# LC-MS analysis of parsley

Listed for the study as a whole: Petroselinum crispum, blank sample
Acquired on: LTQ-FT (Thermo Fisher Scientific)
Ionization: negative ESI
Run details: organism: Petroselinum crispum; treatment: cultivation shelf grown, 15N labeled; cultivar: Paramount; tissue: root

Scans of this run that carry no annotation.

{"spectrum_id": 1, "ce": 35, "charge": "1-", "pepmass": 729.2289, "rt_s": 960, "ions": [[709.1329, 13], [693.2849, 6], [685.5445, 7], [631.2632, 5], [595.2092, 19], [537.0335, 15], [528.9948, 15], [497.0294, 4], [447.0718, 11], [387.0509, 100], [369.1365, 14], [283.1126, 8], [253.0183, 13]]}

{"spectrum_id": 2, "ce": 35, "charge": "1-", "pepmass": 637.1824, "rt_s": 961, "ions": [[592.7588, 25], [538.7778, 25], [503.1019, 100], [475.2750, 17], [465.2381, 34], [445.0255, 71], [191.1767, 61]]}

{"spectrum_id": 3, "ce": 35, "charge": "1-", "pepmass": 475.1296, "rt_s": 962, "ions": [[457.9922, 82], [432.2815, 12], [415.8824, 41], [413.8640, 100], [404.3475, 13], [395.0950, 49], [393.9660, 26], [386.0634, 91], [377.8876, 53], [371.7187, 14], [358.9824, 11], [342.0648, 95], [333.3851, 62], [266.9672, 26]]}

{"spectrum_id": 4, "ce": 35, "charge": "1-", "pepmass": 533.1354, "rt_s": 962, "ions": [[490.0986, 10], [435.9836, 100], [430.9761, 4], [400.0179, 51], [357.8260, 30], [342.1398, 25], [162.1162, 13]]}

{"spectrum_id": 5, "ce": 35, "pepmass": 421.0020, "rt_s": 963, "ions": [[403.2168, 6], [377.1794, 3], [317.0605, 5], [191.0718, 100]]}

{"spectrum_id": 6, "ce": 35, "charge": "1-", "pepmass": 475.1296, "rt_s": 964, "ions": [[457.9528, 100], [431.9217, 17], [413.7258, 10], [387.8495, 7], [386.1153, 6], [378.0495, 36], [345.1384, 38], [342.0004, 68], [325.7454, 12]]}

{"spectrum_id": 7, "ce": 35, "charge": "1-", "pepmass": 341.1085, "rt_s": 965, "ions": [[268.9683, 2], [178.9294, 100], [160.9588, 24], [148.9406, 5], [143.0217, 20], [130.8983, 6], [124.9866, 3], [118.9419, 16], [112.9619, 15], [100.9258, 8]]}

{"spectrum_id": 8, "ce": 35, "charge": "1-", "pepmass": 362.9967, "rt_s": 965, "ions": [[345.1059, 3], [191.0163, 100], [110.9781, 3]]}

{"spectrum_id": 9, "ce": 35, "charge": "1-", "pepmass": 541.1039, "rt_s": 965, "ions": [[505.0915, 16], [503.0047, 15], [480.1497, 5], [407.1017, 11], [393.2744, 5], [379.1149, 4], [361.2321, 10], [358.8625, 5], [285.1916, 2], [198.9577, 100], [155.0506, 2]]}

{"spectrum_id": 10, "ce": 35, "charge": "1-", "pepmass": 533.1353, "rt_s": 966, "ions": [[517.3795, 23], [512.7585, 89], [490.1443, 59], [487.6994, 41], [436.0066, 89], [399.8986, 100], [386.2856, 23], [341.8784, 66], [326.2170, 48], [314.2075, 85]]}

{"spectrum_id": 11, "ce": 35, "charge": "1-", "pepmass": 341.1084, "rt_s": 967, "ions": [[297.0844, 4], [295.1849, 3], [178.9598, 100], [160.9086, 20], [149.0088, 2], [142.9625, 21], [131.0510, 6], [125.0491, 2], [118.9691, 13], [113.0082, 23], [100.9959, 4]]}

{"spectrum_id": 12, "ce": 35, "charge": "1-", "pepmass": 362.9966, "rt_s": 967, "ions": [[345.1192, 4], [190.9906, 100], [110.9919, 5]]}

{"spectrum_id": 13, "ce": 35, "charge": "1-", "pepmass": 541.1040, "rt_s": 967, "ions": [[523.1389, 40], [505.4348, 5], [503.3693, 19], [442.9969, 53], [419.1751, 17], [361.3350, 11], [360.0279, 8], [351.1207, 29], [259.1087, 7], [217.2384, 38], [199.0524, 100]]}

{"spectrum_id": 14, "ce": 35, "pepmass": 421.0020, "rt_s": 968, "ions": [[403.0827, 6], [376.9809, 2], [317.0788, 2], [286.9967, 5], [191.0692, 100]]}

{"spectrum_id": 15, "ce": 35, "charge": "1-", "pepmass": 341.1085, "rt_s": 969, "ions": [[297.0385, 5], [281.0969, 4], [178.9463, 100], [161.0242, 18], [149.0408, 4], [142.9750, 21], [130.9904, 9], [118.9583, 15], [112.9471, 21], [100.9203, 6]]}

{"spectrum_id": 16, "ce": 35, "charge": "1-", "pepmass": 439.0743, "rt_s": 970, "ions": [[421.0448, 5], [394.2379, 3], [341.1538, 6], [334.8534, 2], [305.1088, 100], [276.9869, 3], [245.1223, 4], [190.8340, 2]]}

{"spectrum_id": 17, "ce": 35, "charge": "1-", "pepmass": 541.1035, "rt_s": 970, "ions": [[505.3727, 9], [479.0659, 5], [452.7448, 4], [443.3163, 5], [437.1086, 10], [421.2516, 9], [393.0921, 4], [348.9869, 10], [341.3629, 4], [305.1793, 6], [246.8351, 7], [236.8477, 3], [198.9868, 100], [155.0318, 11]]}

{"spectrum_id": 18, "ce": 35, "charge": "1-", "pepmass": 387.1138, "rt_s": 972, "ions": [[341.1597, 100]]}

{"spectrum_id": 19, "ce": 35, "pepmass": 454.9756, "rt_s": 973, "ions": [[383.2163, 28], [351.1193, 2], [321.0701, 100], [261.0745, 3]]}

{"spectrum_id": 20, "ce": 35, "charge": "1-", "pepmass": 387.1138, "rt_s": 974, "ions": [[341.1924, 100]]}

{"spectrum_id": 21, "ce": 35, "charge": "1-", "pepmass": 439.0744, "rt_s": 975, "ions": [[420.7358, 3], [340.9886, 3], [334.8266, 3], [305.0112, 100], [244.9347, 4], [191.0075, 3]]}

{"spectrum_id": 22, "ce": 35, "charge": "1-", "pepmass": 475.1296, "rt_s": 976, "ions": [[459.5146, 6], [457.1059, 55], [431.1152, 23], [401.0257, 10], [395.0337, 19], [385.1946, 13], [371.1692, 82], [343.9462, 6], [341.1471, 25], [335.0501, 19], [329.0195, 24], [259.0350, 7], [236.7748, 9], [132.9843, 100]]}

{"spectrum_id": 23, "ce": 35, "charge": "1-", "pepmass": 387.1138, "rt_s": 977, "ions": [[341.2094, 100]]}

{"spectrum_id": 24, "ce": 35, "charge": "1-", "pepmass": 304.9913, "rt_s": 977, "ions": [[244.9495, 4], [133.0382, 100], [114.9050, 9]]}

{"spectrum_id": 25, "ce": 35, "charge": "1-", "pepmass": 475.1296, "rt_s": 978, "ions": [[459.2571, 5], [441.2827, 2], [430.8316, 6], [397.1649, 22], [387.1711, 5], [378.9030, 3], [343.0641, 98], [342.0591, 4], [329.1050, 2], [311.2991, 3], [304.9795, 100], [300.7410, 2], [238.9199, 3], [135.0945, 3]]}

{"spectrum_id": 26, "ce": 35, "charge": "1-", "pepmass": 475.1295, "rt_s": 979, "ions": [[457.0659, 56], [455.4333, 10], [438.7944, 10], [431.0607, 3], [428.8109, 4], [385.2378, 20], [371.0192, 34], [341.2132, 16], [339.9220, 5], [269.1080, 17], [255.9732, 15], [132.9861, 100]]}

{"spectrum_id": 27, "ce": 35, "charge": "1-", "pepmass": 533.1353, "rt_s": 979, "ions": [[515.1126, 29], [490.0142, 19], [444.0282, 37], [434.9712, 76], [399.2600, 48], [321.1462, 28], [302.8476, 43], [191.0295, 100]]}

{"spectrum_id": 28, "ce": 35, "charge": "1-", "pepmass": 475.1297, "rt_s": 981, "ions": [[456.9792, 100], [455.2901, 10], [439.4211, 4], [413.2428, 15], [410.8242, 4], [394.7273, 3], [389.1892, 17], [370.9128, 4], [363.8529, 14], [341.0050, 21], [326.8978, 2], [313.1103, 2], [301.3024, 4], [132.9451, 77]]}

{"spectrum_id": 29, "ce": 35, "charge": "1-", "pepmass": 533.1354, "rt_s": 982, "ions": [[471.2643, 45], [468.7214, 51], [436.2441, 64], [428.6640, 95], [357.4084, 20], [345.2383, 30], [284.8294, 42], [190.9459, 100]]}

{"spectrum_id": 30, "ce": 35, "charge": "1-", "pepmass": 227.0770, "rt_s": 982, "ions": [[181.0793, 100]]}

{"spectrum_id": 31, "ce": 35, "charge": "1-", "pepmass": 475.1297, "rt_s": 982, "ions": [[459.0442, 11], [457.2470, 5], [433.0466, 4], [417.1922, 3], [415.1811, 5], [397.2955, 20], [379.0969, 11], [345.1568, 6], [343.0152, 100], [305.0619, 94], [238.9147, 4], [190.9407, 11], [134.9700, 16], [134.0660, 4]]}

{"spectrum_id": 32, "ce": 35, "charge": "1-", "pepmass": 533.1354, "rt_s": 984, "ions": [[514.9381, 49], [488.8117, 49], [486.9490, 20], [472.8782, 26], [461.3535, 35], [446.1977, 19], [444.9669, 100], [435.4512, 45], [417.3417, 45], [358.9499, 10], [357.1104, 26], [341.1862, 29], [338.8814, 87], [190.9503, 96]]}

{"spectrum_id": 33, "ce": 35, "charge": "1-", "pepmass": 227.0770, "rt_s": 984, "ions": [[181.0708, 100]]}

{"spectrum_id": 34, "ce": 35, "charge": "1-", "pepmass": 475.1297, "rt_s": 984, "ions": [[430.8860, 3], [397.1576, 32], [379.1573, 6], [372.8455, 2], [342.9882, 96], [341.1434, 4], [328.9034, 3], [308.1921, 2], [305.0317, 100], [303.3522, 3], [301.0497, 6], [135.0827, 4]]}

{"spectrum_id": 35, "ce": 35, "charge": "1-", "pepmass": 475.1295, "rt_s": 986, "ions": [[458.0170, 49], [438.0951, 17], [432.1264, 48], [411.8132, 90], [396.2928, 70], [385.3094, 32], [342.1399, 100], [332.1814, 12]]}

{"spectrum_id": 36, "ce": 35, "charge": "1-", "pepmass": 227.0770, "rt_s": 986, "ions": [[181.1055, 100]]}

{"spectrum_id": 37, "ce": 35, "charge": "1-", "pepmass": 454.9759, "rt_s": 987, "ions": [[436.9042, 2], [383.2373, 19], [320.9949, 100], [293.3242, 3]]}

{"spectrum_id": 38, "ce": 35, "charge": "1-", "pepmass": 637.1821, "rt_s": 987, "ions": [[575.3642, 16], [555.5279, 71], [550.8646, 6], [547.3718, 42], [539.2974, 27], [503.1851, 100], [501.2701, 17], [489.1770, 16], [445.4767, 54], [359.0083, 6], [346.9403, 15], [294.9607, 6], [190.9273, 10]]}

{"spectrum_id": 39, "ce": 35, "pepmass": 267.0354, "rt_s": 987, "ions": [[246.9678, 2], [223.0285, 15], [221.0607, 69], [194.9293, 2], [182.9726, 5], [133.0376, 100]]}

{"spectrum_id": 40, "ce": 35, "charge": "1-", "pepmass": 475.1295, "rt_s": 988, "ions": [[458.0298, 84], [456.4960, 5], [432.1631, 16], [389.4337, 15], [378.3741, 6], [371.9830, 12], [371.0750, 8], [360.1120, 15], [341.9294, 100], [327.0653, 5], [305.2189, 9], [285.9449, 11]]}

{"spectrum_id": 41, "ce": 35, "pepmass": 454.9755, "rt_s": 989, "ions": [[383.2323, 11], [320.9971, 100]]}

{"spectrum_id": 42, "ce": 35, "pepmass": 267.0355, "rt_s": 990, "ions": [[222.9382, 15], [221.0625, 95], [207.2326, 2], [182.1568, 3], [176.8948, 9], [133.0317, 100], [114.9583, 4]]}

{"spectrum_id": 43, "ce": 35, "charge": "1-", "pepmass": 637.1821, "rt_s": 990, "ions": [[609.7996, 63], [604.8845, 93], [593.3990, 44], [503.1255, 100], [445.2723, 24], [443.9437, 34], [403.1056, 27], [315.1607, 61], [295.0103, 41]]}

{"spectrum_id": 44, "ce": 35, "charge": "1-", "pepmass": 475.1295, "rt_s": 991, "ions": [[457.8689, 73], [419.3580, 28], [411.9457, 5], [396.1906, 9], [378.0785, 60], [373.1065, 5], [372.2231, 4], [369.7993, 25], [367.8488, 11], [361.0469, 6], [342.1351, 100], [341.1302, 17], [329.0144, 21], [133.8512, 6]]}

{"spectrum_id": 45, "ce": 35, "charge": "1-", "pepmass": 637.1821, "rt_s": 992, "ions": [[592.7661, 100], [566.0829, 43], [502.7659, 30], [491.2053, 76], [489.0444, 24], [461.1775, 49], [401.2285, 28], [362.9933, 62], [352.8445, 50], [301.2879, 28], [295.1243, 87], [192.9354, 18]]}

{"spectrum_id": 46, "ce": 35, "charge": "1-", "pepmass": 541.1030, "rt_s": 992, "ions": [[406.9648, 6], [379.2219, 42], [349.3412, 13], [199.0432, 100]]}

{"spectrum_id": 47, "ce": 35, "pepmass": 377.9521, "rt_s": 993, "ions": [[360.1414, 11], [342.1631, 4], [341.1578, 29], [333.8920, 71], [315.9585, 6], [289.6819, 2], [288.0433, 6], [273.9628, 17], [271.9631, 100], [244.0045, 85], [215.1295, 4], [200.0048, 4]]}

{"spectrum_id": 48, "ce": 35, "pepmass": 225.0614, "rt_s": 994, "ions": [[207.0452, 3], [204.8489, 3], [180.9456, 12], [179.0184, 100]]}

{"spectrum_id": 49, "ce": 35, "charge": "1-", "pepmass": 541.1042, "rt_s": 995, "ions": [[523.2040, 11], [503.0398, 11], [475.3954, 7], [437.2585, 10], [435.0227, 7], [394.9432, 7], [379.2726, 9], [361.2220, 28], [349.0359, 23], [292.1651, 9], [259.1766, 23], [247.0264, 5], [199.0023, 100], [154.9451, 36]]}

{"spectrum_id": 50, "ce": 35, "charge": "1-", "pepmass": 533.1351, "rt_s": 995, "ions": [[516.1935, 10], [444.2524, 6], [436.0351, 12], [399.9870, 100], [357.9460, 29], [342.1115, 42]]}

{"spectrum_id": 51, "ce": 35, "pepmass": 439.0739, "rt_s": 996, "ions": [[421.0873, 2], [341.2687, 6], [334.9343, 5], [305.0605, 100], [259.0432, 4], [245.0630, 2]]}

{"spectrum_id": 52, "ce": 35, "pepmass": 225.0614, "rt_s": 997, "ions": [[207.0603, 3], [183.0411, 3], [181.0379, 6], [179.0017, 100], [162.9210, 3], [138.9509, 2]]}

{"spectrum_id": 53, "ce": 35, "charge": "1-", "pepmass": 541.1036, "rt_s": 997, "ions": [[523.1033, 5], [503.2280, 18], [481.3634, 4], [425.3198, 9], [421.0229, 8], [408.8726, 16], [407.2708, 8], [389.1973, 20], [370.9818, 4], [361.0267, 7], [348.9567, 8], [301.2114, 6], [199.0932, 100], [198.1519, 6]]}

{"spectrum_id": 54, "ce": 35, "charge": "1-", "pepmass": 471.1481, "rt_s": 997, "ions": [[453.2120, 6], [424.9867, 23], [387.0696, 24], [341.2367, 100], [338.8937, 8], [337.0704, 10]]}

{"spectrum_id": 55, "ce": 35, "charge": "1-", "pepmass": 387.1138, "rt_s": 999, "ions": [[341.1673, 100]]}

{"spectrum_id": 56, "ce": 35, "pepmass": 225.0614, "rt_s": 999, "ions": [[180.9706, 9], [179.0471, 100], [159.9493, 3]]}

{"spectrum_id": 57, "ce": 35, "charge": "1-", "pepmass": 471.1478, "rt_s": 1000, "ions": [[427.3512, 7], [425.0763, 40], [386.9543, 16], [366.8204, 3], [341.1975, 100], [338.8516, 6], [337.2082, 3], [309.1669, 2]]}

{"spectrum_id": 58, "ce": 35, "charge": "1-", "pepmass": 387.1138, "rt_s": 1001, "ions": [[341.1508, 100]]}

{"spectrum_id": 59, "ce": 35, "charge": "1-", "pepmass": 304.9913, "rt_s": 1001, "ions": [[245.0642, 4], [233.1133, 2], [132.9516, 100], [114.9986, 8]]}

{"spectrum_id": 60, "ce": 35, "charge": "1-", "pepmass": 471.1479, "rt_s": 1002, "ions": [[452.9672, 6], [425.0638, 25], [387.1493, 8], [341.2197, 100], [337.0919, 8]]}
